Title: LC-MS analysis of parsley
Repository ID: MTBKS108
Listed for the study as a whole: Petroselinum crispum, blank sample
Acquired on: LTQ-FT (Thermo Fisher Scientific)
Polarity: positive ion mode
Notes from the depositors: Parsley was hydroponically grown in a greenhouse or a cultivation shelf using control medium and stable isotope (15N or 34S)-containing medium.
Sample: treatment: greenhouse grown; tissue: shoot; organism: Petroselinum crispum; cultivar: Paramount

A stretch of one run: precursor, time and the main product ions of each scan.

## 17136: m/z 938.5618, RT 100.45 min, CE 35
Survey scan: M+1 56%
productMz <- c(417.1101, 434.6577, 481.0922, 637.0447, 667.7756, 715.7200, 740.2739, 837.7561, 865.2654, 868.6664, 880.9125, 904.2330, 909.7879, 921.7119)
intensity <- c(83, 63, 84, 71, 45, 64, 74, 54, 47, 100, 91, 44, 46, 92)

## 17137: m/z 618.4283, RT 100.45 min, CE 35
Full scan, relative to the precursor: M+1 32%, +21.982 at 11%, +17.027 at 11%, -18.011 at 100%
productMz <- c(188.9004, 342.3693, 407.3545, 444.6801, 446.3255, 460.4642, 470.1957, 491.9502, 506.5340, 560.8222, 586.2509, 590.4266, 599.9211, 600.6677)
intensity <- c(27, 100, 25, 25, 24, 72, 22, 28, 26, 51, 30, 35, 44, 57)

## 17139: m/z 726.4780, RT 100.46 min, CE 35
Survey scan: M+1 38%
productMz <- c(473.1594, 479.1429, 491.1017, 493.1406, 497.4771, 530.1950, 597.4050, 639.7177, 641.7577, 665.6745, 667.4962, 669.6606, 683.3758, 709.3196)
intensity <- c(24, 29, 31, 31, 25, 64, 50, 37, 25, 23, 100, 31, 26, 87)

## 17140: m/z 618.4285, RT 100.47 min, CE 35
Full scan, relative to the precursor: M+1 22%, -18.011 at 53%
productMz <- c(336.2725, 341.3095, 389.3466, 445.5226, 456.4102, 460.4738, 468.2781, 472.3357, 517.9326, 518.6650, 559.8441, 560.7890, 582.7360, 600.5193)
intensity <- c(14, 12, 22, 12, 14, 14, 16, 14, 13, 20, 11, 54, 28, 100)

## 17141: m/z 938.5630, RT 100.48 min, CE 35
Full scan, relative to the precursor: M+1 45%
productMz <- c(453.3991, 540.5561, 611.3077, 643.6418, 686.4040, 731.1858, 739.4036, 740.2637, 852.0521, 880.1323, 885.9807, 903.7958, 904.4929, 920.8557)
intensity <- c(16, 12, 10, 10, 15, 11, 11, 20, 16, 17, 24, 18, 100, 24)

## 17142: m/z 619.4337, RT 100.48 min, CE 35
productMz <- c(210.8503, 213.2547, 250.9975, 303.0560, 403.1464, 437.4360, 489.2133, 504.4567, 519.1975, 531.2873, 561.5684, 573.3360, 589.7029, 601.3590)
intensity <- c(9, 16, 15, 11, 10, 12, 20, 12, 13, 15, 33, 15, 10, 100)

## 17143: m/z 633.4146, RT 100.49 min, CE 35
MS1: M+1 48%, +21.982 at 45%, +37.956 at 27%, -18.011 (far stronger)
productMz <- c(261.9127, 283.0518, 321.1167, 396.1547, 428.3096, 458.5262, 475.1854, 527.1862, 543.0938, 574.2462, 576.0883, 597.8824, 615.8839, 616.5359)
intensity <- c(8, 10, 13, 11, 12, 9, 8, 15, 10, 15, 10, 16, 20, 100)

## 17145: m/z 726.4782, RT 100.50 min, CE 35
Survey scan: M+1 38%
productMz <- c(397.1389, 409.2861, 425.2021, 479.3781, 521.4270, 523.4675, 527.4051, 541.2078, 559.3675, 563.7405, 571.3893, 669.7532, 693.2110, 709.5591)
intensity <- c(27, 28, 22, 24, 43, 32, 28, 25, 31, 35, 31, 45, 23, 100)

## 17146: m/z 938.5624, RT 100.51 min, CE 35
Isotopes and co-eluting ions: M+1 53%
productMz <- c(357.1518, 416.8751, 418.2496, 430.8328, 433.2518, 615.2466, 699.2902, 770.7621, 880.3937, 893.7570, 897.5054, 902.7971)
intensity <- c(23, 100, 49, 27, 27, 29, 33, 22, 68, 20, 23, 34)

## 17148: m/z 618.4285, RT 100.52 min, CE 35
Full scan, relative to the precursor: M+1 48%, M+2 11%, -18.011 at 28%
productMz <- c(187.9925, 197.9825, 352.1377, 365.0558, 417.3129, 458.5596, 535.4352, 536.6075, 542.7480, 558.5158, 559.5016, 560.5931, 600.3099, 601.6490)
intensity <- c(21, 32, 16, 27, 43, 23, 26, 15, 23, 24, 16, 17, 100, 15)

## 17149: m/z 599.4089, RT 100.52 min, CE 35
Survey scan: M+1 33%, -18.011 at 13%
productMz <- c(179.1500, 245.0611, 263.1378, 297.3100, 319.3855, 335.3965, 371.3793, 511.2260, 525.4072, 539.4592, 541.4000, 555.4935, 563.8168, 581.3876)
intensity <- c(27, 27, 100, 28, 51, 30, 46, 27, 50, 36, 64, 39, 32, 90)

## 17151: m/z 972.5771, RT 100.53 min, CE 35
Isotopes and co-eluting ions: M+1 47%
productMz <- c(309.2427, 322.9183, 366.7797, 543.3269, 574.7504, 757.7414, 760.8112, 857.6842, 883.9973, 885.1157, 893.8264, 914.4326, 926.8476, 954.3161)
intensity <- c(26, 35, 22, 37, 32, 21, 23, 50, 32, 100, 35, 31, 38, 45)

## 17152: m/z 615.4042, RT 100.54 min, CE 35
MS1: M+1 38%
productMz <- c(311.2291, 329.0961, 335.6805, 431.4488, 456.3883, 485.3389, 503.4884, 517.6083, 529.4028, 555.4146, 558.6563, 559.5294, 574.4130, 599.5049)
intensity <- c(15, 15, 27, 18, 11, 15, 18, 11, 25, 17, 25, 81, 12, 100)

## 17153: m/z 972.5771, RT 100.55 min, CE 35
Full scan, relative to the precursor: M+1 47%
productMz <- c(309.2007, 323.0516, 368.0649, 482.9273, 497.1835, 577.8395, 643.1349, 785.8227, 857.3440, 865.6574, 913.4830, 915.7074, 937.7302, 955.4993)
intensity <- c(64, 96, 65, 52, 60, 62, 55, 46, 69, 75, 100, 65, 55, 86)

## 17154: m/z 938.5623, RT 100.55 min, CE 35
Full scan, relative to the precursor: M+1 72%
productMz <- c(417.9160, 432.1484, 570.1315, 876.9568, 895.7964, 920.3107, 921.7650)
intensity <- c(18, 32, 43, 77, 19, 100, 27)

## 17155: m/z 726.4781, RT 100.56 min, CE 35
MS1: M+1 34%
productMz <- c(411.7236, 435.3340, 452.3741, 456.4113, 478.2855, 482.2554, 533.3439, 604.3015, 668.6133, 670.7195, 700.4338, 709.6272, 710.6119, 713.4438)
intensity <- c(15, 20, 27, 15, 15, 21, 16, 31, 27, 20, 16, 31, 100, 21)

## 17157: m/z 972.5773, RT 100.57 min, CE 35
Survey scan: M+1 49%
productMz <- c(279.0672, 309.0421, 325.1583, 396.9282, 516.2481, 630.8656, 633.1978, 693.0407, 769.9152, 842.2816, 877.7725, 885.7966, 914.5649, 956.9737)
intensity <- c(30, 32, 100, 35, 48, 43, 50, 89, 63, 32, 44, 50, 35, 41)

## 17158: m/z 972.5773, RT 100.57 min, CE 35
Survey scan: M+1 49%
productMz <- c(309.0220, 310.0880, 350.9005, 367.0506, 367.9219, 394.8407, 498.5137, 693.1794, 800.9727, 815.4100, 857.6915, 915.8256, 929.7435, 955.2097)
intensity <- c(57, 78, 34, 41, 37, 34, 43, 29, 28, 31, 29, 51, 28, 100)

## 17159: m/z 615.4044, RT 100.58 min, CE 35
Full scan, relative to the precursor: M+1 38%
productMz <- c(277.2430, 288.8620, 309.9640, 349.1572, 379.2484, 431.3162, 517.4985, 529.2849, 555.5604, 557.4725, 558.9090, 559.6811, 573.2383, 599.4055)
intensity <- c(10, 9, 8, 8, 7, 11, 8, 20, 26, 8, 66, 41, 12, 100)

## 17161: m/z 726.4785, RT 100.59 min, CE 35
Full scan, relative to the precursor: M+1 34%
productMz <- c(235.2631, 318.1414, 382.2968, 492.3630, 598.3514, 623.7917, 628.5186, 669.7836, 670.7986, 671.7353, 672.7395, 684.3951, 696.1683, 710.7241)
intensity <- c(35, 42, 36, 34, 32, 44, 36, 100, 68, 28, 43, 84, 27, 96)

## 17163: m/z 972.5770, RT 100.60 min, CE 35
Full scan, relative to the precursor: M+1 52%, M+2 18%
productMz <- c(278.7320, 308.7434, 349.1521, 350.9033, 367.1976, 628.7007, 692.2767, 738.8443, 841.7509, 858.7007, 864.8443, 897.3751, 913.5941, 954.5789)
intensity <- c(27, 46, 55, 19, 47, 29, 31, 43, 34, 54, 100, 33, 31, 24)

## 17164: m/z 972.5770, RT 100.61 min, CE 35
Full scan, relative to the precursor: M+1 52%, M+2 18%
productMz <- c(306.7063, 323.0801, 367.0557, 395.6976, 512.9165, 541.5148, 548.7671, 674.8768, 731.5506, 898.5491, 911.4555, 913.5998, 914.4578, 955.7742)
intensity <- c(36, 78, 86, 44, 53, 97, 38, 42, 40, 51, 100, 41, 44, 86)

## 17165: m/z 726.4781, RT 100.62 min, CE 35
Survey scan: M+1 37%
productMz <- c(288.0145, 345.2913, 354.4334, 367.8524, 397.3539, 481.2115, 541.5278, 575.2020, 594.4518, 640.8830, 653.4225, 669.7413, 670.7017, 710.3290)
intensity <- c(18, 22, 18, 24, 22, 35, 20, 18, 20, 19, 27, 56, 29, 100)

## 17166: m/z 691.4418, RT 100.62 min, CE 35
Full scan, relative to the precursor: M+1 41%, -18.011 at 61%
productMz <- c(267.2215, 337.2581, 351.2211, 413.3782, 527.5198, 529.3572, 547.5429, 589.3715, 599.4102, 617.3509, 631.4756, 633.4655, 672.5957, 673.4275)
intensity <- c(12, 12, 13, 16, 12, 32, 18, 11, 11, 13, 25, 19, 25, 100)

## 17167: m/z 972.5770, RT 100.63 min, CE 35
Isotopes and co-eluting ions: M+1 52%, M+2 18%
productMz <- c(295.1491, 367.2741, 545.3397, 575.6006, 662.6033, 681.5341, 697.3751, 729.5231, 810.6823, 858.5226, 866.7429, 914.6116, 915.6815, 916.9891)
intensity <- c(55, 79, 39, 43, 53, 100, 52, 44, 43, 72, 48, 67, 55, 51)

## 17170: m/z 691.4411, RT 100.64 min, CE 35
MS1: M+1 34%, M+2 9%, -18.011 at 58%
productMz <- c(261.2224, 267.0682, 337.2429, 413.1648, 529.3972, 547.4915, 603.4686, 617.3289, 631.5322, 633.5161, 645.5464, 655.4904, 672.6456, 673.6260)
intensity <- c(15, 16, 17, 12, 59, 26, 14, 12, 36, 34, 21, 29, 50, 100)

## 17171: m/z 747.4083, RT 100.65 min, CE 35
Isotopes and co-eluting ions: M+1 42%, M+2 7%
productMz <- c(391.3091, 469.1425, 503.3344, 517.8766, 535.3316, 547.2266, 583.8506, 673.1660, 686.5206, 687.5374, 689.0536, 728.6126, 729.3740, 730.5625)
intensity <- c(11, 55, 13, 10, 68, 46, 10, 13, 22, 28, 10, 27, 100, 10)

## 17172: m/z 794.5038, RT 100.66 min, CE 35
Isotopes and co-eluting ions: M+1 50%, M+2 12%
productMz <- c(386.0463, 405.1302, 579.5432, 593.2459, 597.3792, 598.1308, 610.8705, 614.8732, 648.2888, 671.6687, 722.1550, 759.4798, 776.6052, 778.0462)
intensity <- c(11, 9, 10, 9, 100, 10, 16, 15, 10, 10, 10, 17, 29, 10)

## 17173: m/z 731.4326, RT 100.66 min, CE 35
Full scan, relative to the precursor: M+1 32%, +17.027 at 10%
productMz <- c(453.2225, 519.3585)
intensity <- c(53, 100)

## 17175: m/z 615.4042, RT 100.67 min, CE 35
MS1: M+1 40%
productMz <- c(221.0529, 247.2377, 261.1873, 287.2101, 299.2898, 311.2614, 363.1825, 377.3283, 389.3605, 429.3759, 497.4727, 557.4783, 579.5448, 597.4344)
intensity <- c(4, 4, 5, 3, 4, 3, 4, 3, 4, 18, 4, 16, 3, 100)
